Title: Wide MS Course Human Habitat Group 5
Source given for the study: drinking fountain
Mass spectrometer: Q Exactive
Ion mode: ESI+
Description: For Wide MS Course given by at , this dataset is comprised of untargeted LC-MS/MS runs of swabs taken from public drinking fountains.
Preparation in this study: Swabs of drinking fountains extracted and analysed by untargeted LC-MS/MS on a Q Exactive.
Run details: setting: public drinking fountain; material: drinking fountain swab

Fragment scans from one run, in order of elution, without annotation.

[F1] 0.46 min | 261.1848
[116.0541, 6]
[149.0233, 51]
[163.0758, 4]
[205.1245, 8]
[261.1846, 100]

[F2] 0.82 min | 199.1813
[88.9698, 18]
[95.0504, 11]
[100.0760, 24]
[106.9934, 18]
[114.9719, 21]
[123.0453, 9]
[125.0025, 35]
[125.9613, 14]
[128.9508, 100]
[131.9742, 17]
[135.9453, 38]
[140.0484, 29]
[146.9612, 79]
[153.9557, 26]
[155.0722, 12]
[155.9747, 29]
[156.9846, 9]
[158.0026, 14]
[158.9634, 51]
[159.9709, 10]
[169.0494, 25]
[176.0160, 11]
[176.9740, 16]
[176.9848, 11]
[177.9565, 23]
[181.0880, 9]
[194.9436, 24]
[199.1810, 38]

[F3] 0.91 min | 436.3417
[149.0232, 100]
[150.0285, 12]
[167.0362, 17]

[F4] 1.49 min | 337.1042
[96.9523, 5]
[194.8184, 4]
[296.1530, 9]
[337.1030, 100]

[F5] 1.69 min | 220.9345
[90.9772, 100]
[91.0555, 5]
[119.0496, 40]
[135.0452, 6]
[161.0610, 5]
[163.0390, 28]
[163.0755, 31]
[174.9872, 22]
[178.1227, 45]
[179.1086, 4]
[198.0029, 19]
[198.0214, 46]

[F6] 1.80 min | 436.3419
[149.0253, 100]
[150.0287, 11]
[167.0338, 16]

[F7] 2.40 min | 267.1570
[89.0611, 3]
[103.1246, 3]
[135.0692, 3]
[137.0977, 3]
[145.1033, 3]
[216.8933, 4]
[220.9099, 4]
[244.8896, 14]
[249.1506, 3]
[267.1564, 100]

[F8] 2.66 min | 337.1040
[83.9771, 4]
[149.0729, 27]
[171.1213, 6]
[203.1092, 6]
[224.2222, 5]
[296.1508, 5]
[337.1037, 100]

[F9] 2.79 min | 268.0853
[171.0344, 5]
[189.0448, 4]
[227.0587, 38]
[245.0468, 5]
[245.0693, 100]
[246.0769, 10]
[263.0798, 44]

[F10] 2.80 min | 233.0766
[76.9720, 4]
[84.9608, 4]
[88.0228, 4]
[99.9883, 13]
[108.9757, 2]
[117.9992, 19]
[118.0875, 5]
[136.0092, 4]
[175.0763, 3]
[188.9708, 4]
[193.9327, 3]
[199.9816, 2]
[206.9817, 3]
[211.9437, 5]
[211.9865, 3]
[229.9967, 4]
[233.0764, 100]

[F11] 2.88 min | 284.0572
[89.0607, 5]
[187.0070, 6]
[239.1499, 8]
[243.0342, 7]
[253.0891, 5]
[261.0417, 100]
[262.0496, 16]

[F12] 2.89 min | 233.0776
[84.9608, 10]
[88.0228, 8]
[99.9872, 36]
[117.9978, 34]
[118.0874, 10]
[125.9282, 6]
[136.0093, 7]
[188.9708, 10]
[193.9317, 10]
[206.9822, 24]
[210.9533, 7]
[211.9867, 5]
[233.0775, 100]

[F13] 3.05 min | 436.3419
[149.0233, 100]
[150.0285, 14]
[167.0359, 15]

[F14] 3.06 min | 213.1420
[81.0709, 4]
[84.9607, 6]
[88.0763, 28]
[91.0555, 4]
[93.0714, 5]
[95.0868, 4]
[107.0868, 4]
[109.1028, 4]
[120.0295, 3]
[129.0479, 23]
[131.0284, 4]
[131.9310, 3]
[145.0447, 31]
[149.9425, 14]
[176.9403, 7]
[194.9521, 4]
[195.1037, 4]
[195.1348, 14]
[197.1126, 4]
[204.9345, 6]
[213.1448, 100]

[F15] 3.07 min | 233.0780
[84.9609, 10]
[88.0229, 11]
[90.9777, 6]
[94.9914, 6]
[97.9029, 5]
[99.9874, 54]
[117.9990, 54]
[118.0873, 7]
[136.0093, 9]
[170.9592, 6]
[188.9694, 14]
[193.9330, 8]
[206.9812, 28]
[211.9439, 10]
[229.9974, 10]
[233.0777, 100]

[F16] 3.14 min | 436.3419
[149.0233, 100]
[150.0287, 10]
[167.0361, 19]

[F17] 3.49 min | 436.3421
[149.0233, 100]
[150.0288, 11]
[167.0362, 14]

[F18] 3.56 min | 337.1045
[106.9727, 3]
[149.0729, 6]
[238.1422, 3]
[250.9966, 3]
[253.8066, 4]
[302.9794, 3]
[337.1037, 100]

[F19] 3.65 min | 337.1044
[149.0723, 8]
[208.9205, 4]
[210.2227, 3]
[212.1150, 4]
[249.2616, 4]
[273.1038, 12]
[291.1142, 13]
[337.1047, 100]

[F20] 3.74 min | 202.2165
[83.0864, 3]
[88.8819, 2]
[94.1086, 3]
[115.0600, 2]
[116.9678, 4]
[116.9758, 4]
[132.9706, 9]
[138.9863, 4]
[139.9820, 49]
[150.9815, 4]
[160.9661, 3]
[162.9998, 3]
[164.0605, 2]
[184.2088, 3]
[202.2163, 100]

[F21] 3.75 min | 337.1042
[149.0720, 13]
[170.0325, 3]
[246.9430, 3]
[298.1131, 4]
[337.1041, 100]

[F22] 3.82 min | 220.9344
[90.9771, 100]
[111.9693, 5]
[119.0494, 38]
[135.0451, 6]
[139.9651, 4]
[161.0993, 4]
[163.0414, 21]
[163.0770, 12]
[174.9861, 6]
[178.1226, 41]

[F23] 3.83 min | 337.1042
[92.9712, 3]
[104.9550, 4]
[121.1029, 4]
[149.0731, 16]
[256.2679, 5]
[296.1553, 6]
[337.1041, 100]

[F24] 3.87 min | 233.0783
[88.0229, 6]
[99.9884, 43]
[113.9646, 6]
[117.9908, 8]
[117.9989, 39]
[118.0875, 7]
[136.0092, 6]
[188.9706, 9]
[193.1332, 7]
[206.9819, 22]
[211.9419, 11]
[233.0818, 100]

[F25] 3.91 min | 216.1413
[80.1029, 2]
[80.9492, 14]
[92.0539, 12]
[132.8475, 3]
[143.1301, 2]
[157.0279, 17]
[176.1484, 13]
[194.9461, 13]
[216.1413, 100]

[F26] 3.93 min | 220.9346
[90.9771, 100]
[91.0553, 8]
[111.9699, 6]
[119.0492, 41]
[135.0451, 7]
[139.9638, 6]
[153.9822, 6]
[157.9751, 6]
[161.0979, 5]
[163.0412, 22]
[163.0764, 8]
[175.0294, 4]
[178.1252, 40]
[198.0031, 6]
[198.0215, 7]

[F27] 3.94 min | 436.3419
[149.0232, 100]
[150.0279, 10]
[167.0362, 17]
[313.7869, 4]

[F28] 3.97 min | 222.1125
[81.0709, 4]
[89.0608, 5]
[91.0556, 11]
[93.0714, 19]
[113.9638, 84]
[119.0495, 32]
[121.0665, 12]
[131.9760, 34]
[132.9603, 5]
[137.9655, 5]
[141.9586, 85]
[149.0234, 48]
[155.9744, 69]
[156.9824, 29]
[159.9483, 5]
[159.9689, 100]
[163.0410, 16]
[163.0767, 6]
[165.0547, 25]
[174.9956, 12]
[177.9588, 57]
[178.1250, 21]
[184.0746, 4]
[199.9977, 4]
[200.9721, 69]
[222.1158, 84]

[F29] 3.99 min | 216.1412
[80.9492, 14]
[81.0715, 4]
[92.0538, 13]
[115.0285, 3]
[130.0338, 12]
[143.8801, 3]
[157.0282, 17]
[176.1485, 6]
[194.9460, 13]
[216.1412, 100]

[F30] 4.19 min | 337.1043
[89.9832, 2]
[106.0451, 2]
[149.0616, 2]
[149.0729, 11]
[188.2396, 2]
[256.7142, 3]
[262.7756, 3]
[289.1878, 2]
[337.1038, 100]

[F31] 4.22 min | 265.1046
[84.0973, 3]
[128.9550, 4]
[135.0816, 3]
[249.1545, 4]
[265.1042, 100]

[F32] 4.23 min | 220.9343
[90.9771, 100]
[91.0553, 17]
[111.9691, 6]
[119.0493, 39]
[135.0454, 12]
[163.0410, 20]
[163.0769, 12]
[178.1225, 36]
[198.9808, 5]

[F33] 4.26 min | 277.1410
[80.9490, 20]
[90.9779, 8]
[121.0666, 5]
[149.0233, 100]
[213.9248, 16]
[219.0605, 21]
[231.9362, 5]
[235.1720, 6]
[259.1784, 5]
[259.2068, 5]

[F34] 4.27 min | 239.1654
[81.0708, 6]
[89.0611, 16]
[93.0710, 4]
[95.0868, 17]
[105.0349, 16]
[107.0863, 5]
[109.0295, 11]
[109.1024, 6]
[121.1026, 5]
[127.0390, 100]
[128.0439, 5]
[133.0872, 5]
[135.1182, 5]
[163.0777, 15]
[194.9449, 5]
[195.1247, 16]
[200.0696, 4]
[239.1659, 5]

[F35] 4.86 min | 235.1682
[90.9778, 9]
[95.0866, 8]
[99.9885, 21]
[107.0869, 7]
[117.9987, 9]
[118.0879, 19]
[121.8614, 4]
[159.0817, 5]
[172.9784, 6]
[177.0553, 13]
[177.0933, 5]
[179.1084, 6]
[188.9700, 7]
[190.9870, 5]
[213.9249, 8]
[217.1258, 7]
[235.1683, 100]

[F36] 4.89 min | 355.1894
[81.0710, 5]
[83.0916, 5]
[90.9771, 78]
[97.8886, 6]
[158.9648, 6]
[163.0770, 6]
[164.0843, 8]
[191.1078, 11]
[193.1238, 9]
[213.1437, 9]
[220.9379, 49]
[238.7538, 6]
[244.0336, 7]
[279.1029, 7]
[281.1208, 8]
[285.1171, 7]
[288.9277, 9]
[299.1286, 41]
[308.8997, 50]
[309.9040, 7]
[310.9043, 7]
[331.9203, 10]
[355.1892, 100]

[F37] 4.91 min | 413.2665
[80.9488, 14]
[90.9777, 5]
[105.0230, 4]
[115.0869, 47]
[119.0871, 71]
[134.9594, 5]
[171.0072, 6]
[301.1439, 12]
[341.1902, 4]
[413.2645, 100]

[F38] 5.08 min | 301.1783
[81.0711, 29]
[90.9782, 89]
[93.0713, 20]
[95.0871, 34]
[107.0868, 20]
[109.1028, 49]
[113.0618, 17]
[119.0869, 16]
[123.1185, 59]
[133.1032, 39]
[135.1187, 48]
[137.0974, 29]
[147.1181, 31]
[149.0975, 14]
[149.1342, 33]
[175.1501, 15]
[179.1082, 16]
[189.1303, 52]
[193.1250, 14]
[201.1673, 39]
[217.1604, 15]
[245.1913, 21]
[257.2308, 100]
[259.2103, 50]
[259.2461, 52]
[269.1920, 21]
[285.1903, 18]
[287.2003, 83]

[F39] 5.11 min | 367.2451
[109.1024, 3]
[121.9621, 3]
[140.0697, 4]
[142.8627, 3]
[147.9301, 3]
[199.9712, 3]
[287.2028, 4]
[321.2392, 53]
[322.2478, 15]
[327.1982, 18]
[367.2443, 100]

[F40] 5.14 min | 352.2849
[80.9488, 14]
[83.8834, 4]
[90.9776, 5]
[124.0881, 20]
[127.0766, 7]
[148.0887, 8]
[201.1660, 7]
[230.1396, 77]
[231.1471, 6]
[271.2084, 5]
[289.2207, 100]
[290.2195, 33]
[306.2180, 5]
[311.2006, 9]
[352.2897, 6]

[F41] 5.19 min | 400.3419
[116.0717, 6]
[123.1182, 5]
[172.1331, 100]
[173.1378, 6]
[284.2579, 78]
[285.2650, 9]
[296.2947, 52]
[297.3032, 31]
[355.1940, 17]
[361.1874, 4]
[400.3419, 97]

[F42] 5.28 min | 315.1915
[81.0710, 2]
[95.0866, 3]
[105.0351, 9]
[106.0877, 2]
[109.1024, 2]
[149.0596, 43]
[150.0650, 7]
[155.0719, 2]
[229.1611, 2]
[231.1401, 4]
[268.3039, 2]
[269.1933, 5]
[297.1551, 2]
[299.2056, 3]
[315.1911, 100]

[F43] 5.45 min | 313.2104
[91.0547, 77]
[92.0580, 7]
[95.0870, 3]
[105.0349, 3]
[149.0233, 38]
[149.0596, 21]
[150.0270, 4]
[279.2361, 4]
[313.2131, 100]

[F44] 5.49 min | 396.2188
[121.0649, 5]
[309.1505, 4]
[327.1609, 5]
[333.1509, 7]
[335.1664, 32]
[336.1758, 8]
[337.1819, 100]
[338.1851, 28]
[339.1865, 4]
[353.1765, 8]
[355.1926, 82]
[356.1954, 24]
[373.1989, 5]
[378.2068, 5]

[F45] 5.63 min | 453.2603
[81.0710, 1]
[85.0773, 4]
[89.0607, 1]
[95.0867, 1]
[101.0724, 6]
[103.0870, 7]
[109.1023, 1]
[135.1179, 1]
[143.0722, 3]
[149.0247, 2]
[227.2029, 1]
[373.3160, 1]
[383.2974, 1]
[391.3253, 1]
[401.3082, 1]
[409.2778, 2]
[413.2663, 12]
[414.2780, 1]
[419.3210, 1]
[437.4431, 1]
[442.7242, 1]
[453.2601, 100]

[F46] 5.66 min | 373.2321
[90.9771, 60]
[327.2264, 100]
[328.2299, 25]
[329.2399, 5]
[373.2321, 25]

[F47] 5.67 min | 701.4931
[90.9771, 46]
[327.2266, 92]
[328.2298, 22]
[373.2320, 100]
[374.2353, 22]

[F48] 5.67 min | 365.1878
[95.0869, 6]
[98.9855, 6]
[109.1026, 7]
[116.9734, 6]
[173.0126, 7]
[174.9905, 11]
[177.0074, 5]
[189.0080, 7]
[279.1052, 11]
[281.1195, 19]
[283.1403, 9]
[297.1192, 7]
[299.1296, 28]
[301.1141, 5]
[301.1454, 90]
[302.1543, 15]
[303.1461, 17]
[303.2358, 9]
[319.1563, 100]
[319.2302, 4]
[320.1594, 19]
[321.1571, 16]
[324.1686, 5]
[337.1730, 8]
[339.1742, 6]
[342.1774, 7]

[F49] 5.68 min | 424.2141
[333.1507, 7]
[335.1662, 36]
[336.1680, 9]
[337.1817, 99]
[338.1849, 28]
[339.1873, 5]
[353.1765, 9]
[355.1925, 100]
[356.1956, 26]
[378.2093, 4]

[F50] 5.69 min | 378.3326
[85.1024, 4]
[89.0601, 12]
[95.0867, 5]
[97.1024, 2]
[109.1024, 1]
[129.0714, 5]
[133.0875, 6]
[133.1026, 1]
[135.1178, 1]
[151.0978, 2]
[156.1408, 2]
[189.0074, 1]
[195.1251, 4]
[232.0782, 2]
[250.0886, 2]
[331.2636, 2]
[332.2948, 10]
[333.3010, 2]
[335.1665, 14]
[336.1718, 3]
[337.1819, 34]
[338.1838, 10]
[339.1935, 4]
[353.1810, 2]
[355.1924, 27]
[356.1949, 11]
[378.3351, 100]

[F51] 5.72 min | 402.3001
[129.0183, 7]
[133.0647, 57]
[134.0683, 5]
[141.0909, 20]
[171.1379, 6]
[189.1271, 30]
[190.1334, 5]
[245.1897, 8]
[255.1380, 5]
[273.1481, 100]
[274.1513, 23]
[329.2106, 60]
[330.2140, 17]
